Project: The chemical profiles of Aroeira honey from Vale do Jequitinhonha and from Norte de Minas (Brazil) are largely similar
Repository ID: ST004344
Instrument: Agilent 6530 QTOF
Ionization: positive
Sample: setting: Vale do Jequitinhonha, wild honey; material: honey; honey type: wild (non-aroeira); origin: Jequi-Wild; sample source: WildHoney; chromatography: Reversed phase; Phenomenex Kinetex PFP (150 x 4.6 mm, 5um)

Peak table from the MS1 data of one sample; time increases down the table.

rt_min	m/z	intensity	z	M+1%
7.42	141.959	1.2e3	-	-
7.42	305.116	1.0e3	-	-
7.43	335.122	1.7e3	-	-
7.43	279.160	1.6e3	-	-
7.44	310.089	1.5e3	-	-
7.44	398.142	1.1e3	-	-
7.44	364.134	1.1e3	-	-
7.44	144.102	9.4e2	-	-
7.45	258.170	1.9e3	-	-
7.45	393.224	1.3e3	-	-
7.45	102.943	1.3e3	-	-
7.46	176.108	2.6e3	-	-
7.46	158.060	1.6e3	-	-
7.46	284.094	1.1e3	-	-
7.46	222.112	9.5e2	-	-
7.46	102.948	9.4e2	-	-
7.47	227.126	2.3e3	-	-
7.47	216.105	2.2e3	-	-
7.47	382.146	2.1e3	-	-
7.47	219.048	1.1e3	-	-
7.47	135.043	1.1e3	-	-
7.47	154.051	1.1e3	-	-
7.47	130.086	1.8e3	-	-
7.47	391.288	1.8e3	-	-
7.47	130.066	1.3e3	-	-
7.47	124.963	1.0e3	-	-
7.48	288.125	1.5e3	-	-
7.50	297.241	2.4e3	-	-
7.50	149.059	1.9e3	-	-
7.50	190.088	1.3e3	-	-
7.50	123.099	1.3e3	-	-
7.50	175.920	1.2e3	-	-
7.51	315.159	2.4e3	-	-
7.51	353.303	1.9e3	-	-
7.51	234.149	1.7e3	-	-
7.51	127.073	1.2e3	-	-
7.51	245.080	1.0e3	-	-
7.51	179.072	9.9e2	-	-
7.52	300.182	3.0e3	-	-
7.52	391.285	2.7e3	1	34
7.52	193.930	1.5e3	-	-
7.52	310.125	1.2e3	-	-
7.52	311.139	1.1e3	-	-
7.52	959.964	9.5e2	-	-
7.53	924.015	1.4e3	-	-
7.53	170.995	1.2e3	-	-
7.53	317.116	1.2e3	-	-
7.53	109.102	1.0e3	-	-
7.53	133.064	9.8e2	-	-
7.53	126.949	1.3e3	-	-
7.54	122.056	1.1e3	-	-
7.54	313.175	9.9e2	-	-
7.55	141.002	1.5e3	-	-
7.55	185.111	1.5e3	-	-
7.55	233.135	1.1e3	-	-
7.56	322.201	2.8e3	1	31
7.56	353.119	1.9e3	-	-
7.56	192.066	1.4e3	-	-
7.57	123.114	1.3e3	-	-
7.57	365.135	1.1e3	-	-
7.57	236.096	9.7e2	-	-
7.58	393.220	9.9e2	-	-
7.58	254.103	9.8e2	-	-
7.58	194.118	1.3e3	-	-
7.58	362.121	1.3e3	-	-
7.58	141.956	9.9e2	-	-
7.59	111.045	1.2e3	-	-
7.60	160.112	1.2e3	-	-
7.60	429.240	1.1e3	-	-
7.61	153.056	1.7e3	-	-
7.61	273.183	1.0e3	-	-
7.62	170.999	1.1e3	-	-
7.62	391.209	1.1e3	-	-
7.62	441.298	9.7e2	-	-
7.63	121.029	3.3e3	-	-
7.63	114.948	1.0e3	-	-
7.64	136.063	2.4e3	-	-
7.64	149.060	1.6e3	-	-
7.64	126.969	1.2e3	-	-
7.64	223.064	1.1e3	-	-
7.64	243.942	1.0e3	-	-
7.64	138.067	1.8e3	-	-
7.64	298.098	1.5e3	-	-
7.64	122.969	1.2e3	-	-
7.64	303.149	1.1e3	-	-
7.65	362.210	1.0e3	-	-
7.66	110.071	1.6e3	-	-
7.66	323.075	1.5e3	-	-
7.67	265.025	1.4e3	-	-
7.67	179.073	1.1e3	-	-
7.68	134.943	9.7e2	-	-
7.69	358.150	3.1e3	-	-
7.69	144.103	1.1e3	-	-
7.69	277.101	1.1e3	-	-
7.69	126.949	9.6e2	-	-
7.69	524.260	2.5e3	1	36
7.69	273.187	1.2e3	-	-
7.70	484.255	1.9e3	-	-
7.70	123.117	1.1e3	-	-
7.70	122.054	9.9e2	-	-
7.71	201.123	1.1e3	-	-
7.71	359.153	9.8e2	-	-
7.72	291.097	1.1e3	-	-
7.73	341.145	1.8e3	-	-
7.73	132.102	1.3e3	-	-
7.74	275.106	2.9e3	-	-
7.74	269.113	1.6e3	-	-
7.74	153.139	3.0e3	1	20
7.76	134.061	2.0e3	-	-
7.76	140.957	1.2e3	-	-
7.77	137.964	1.2e3	-	-
7.77	359.148	1.0e3	-	-
7.78	182.081	1.8e3	-	-
7.78	203.119	1.2e3	-	-
7.79	306.135	1.6e3	-	-
7.79	261.179	1.3e3	-	-
7.79	152.981	1.3e3	-	-
7.79	352.142	1.1e3	-	-
7.80	367.150	2.5e3	1	31
7.80	352.138	1.6e3	-	-
7.80	309.058	1.1e3	-	-
7.80	308.171	3.5e3	1	22
7.80	166.959	1.1e3	-	-
7.80	310.128	1.0e3	-	-
7.81	277.098	1.1e3	-	-
7.83	106.978	1.2e3	-	-
7.84	196.097	1.5e3	-	-
7.84	188.105	1.3e3	-	-
7.84	193.927	1.2e3	-	-
7.84	207.033	1.1e3	-	-
7.85	275.111	2.2e3	-	-
7.85	286.118	1.1e3	-	-
7.85	227.127	3.3e3	-	-
7.85	149.058	1.7e3	-	-
7.86	124.040	1.3e3	-	-
7.86	303.149	1.1e3	-	-
7.86	272.151	1.0e3	-	-
7.87	292.118	2.2e3	-	-
7.87	323.112	2.0e3	-	-
7.87	234.150	1.6e3	-	-
7.87	204.102	1.6e3	-	-
7.87	170.996	1.3e3	-	-
7.87	178.088	1.3e3	-	-
7.88	193.931	1.3e3	-	-
7.89	100.955	9.9e2	-	-
7.90	319.131	1.5e3	-	-
7.90	127.073	1.1e3	-	-
7.91	143.034	1.7e3	-	-
7.91	114.067	1.3e3	-	-
7.91	353.304	1.3e3	-	-
7.91	154.976	1.1e3	-	-
7.91	387.161	1.6e3	-	-
7.92	128.952	2.1e3	-	-
7.92	362.208	1.5e3	-	-
7.92	140.956	1.2e3	-	-
7.93	109.029	1.1e3	-	-
7.94	279.159	1.7e3	-	-
7.94	122.968	1.5e3	-	-
7.94	111.089	9.6e2	-	-
7.95	317.113	1.1e3	-	-
7.96	367.150	1.7e3	-	-
7.96	289.091	1.4e3	-	-
7.96	524.262	2.6e3	1	37
7.96	349.137	1.2e3	-	-
7.97	161.060	3.0e3	-	-
7.97	445.797	2.5e3	-	-
7.97	135.080	2.2e3	-	-
7.97	123.045	1.9e3	-	-
7.97	349.142	1.4e3	-	-
7.97	174.993	1.4e3	-	-
7.97	138.963	1.2e3	-	-
7.97	118.065	1.1e3	-	-
7.97	116.072	1.1e3	-	-
7.97	443.801	9.7e2	-	-
7.98	109.066	2.4e3	-	-
7.98	150.113	1.6e3	-	-
7.98	365.107	1.4e3	-	-
7.98	138.063	1.3e3	-	-
7.98	349.097	1.0e3	-	-
7.99	151.092	1.4e3	-	-
7.99	441.802	1.3e3	-	-
7.99	135.043	1.1e3	-	-
7.99	151.112	9.7e2	-	-
8.00	351.080	1.6e3	-	-
8.00	391.208	1.3e3	-	-
8.00	207.032	1.2e3	-	-
8.01	114.063	1.1e3	-	-
8.01	378.119	3.0e3	1	30
8.01	273.184	1.4e3	-	-
8.01	273.221	1.0e3	-	-
8.02	121.031	3.3e3	-	-
8.02	231.121	2.4e3	-	-
8.02	315.158	2.2e3	-	-
8.02	167.032	1.7e3	-	-
8.02	261.048	1.3e3	-	-
8.02	579.292	1.0e3	-	-
8.02	271.205	9.4e2	-	-
8.03	329.173	2.4e3	-	-
8.03	297.241	2.2e3	-	-
8.03	193.931	9.6e2	-	-
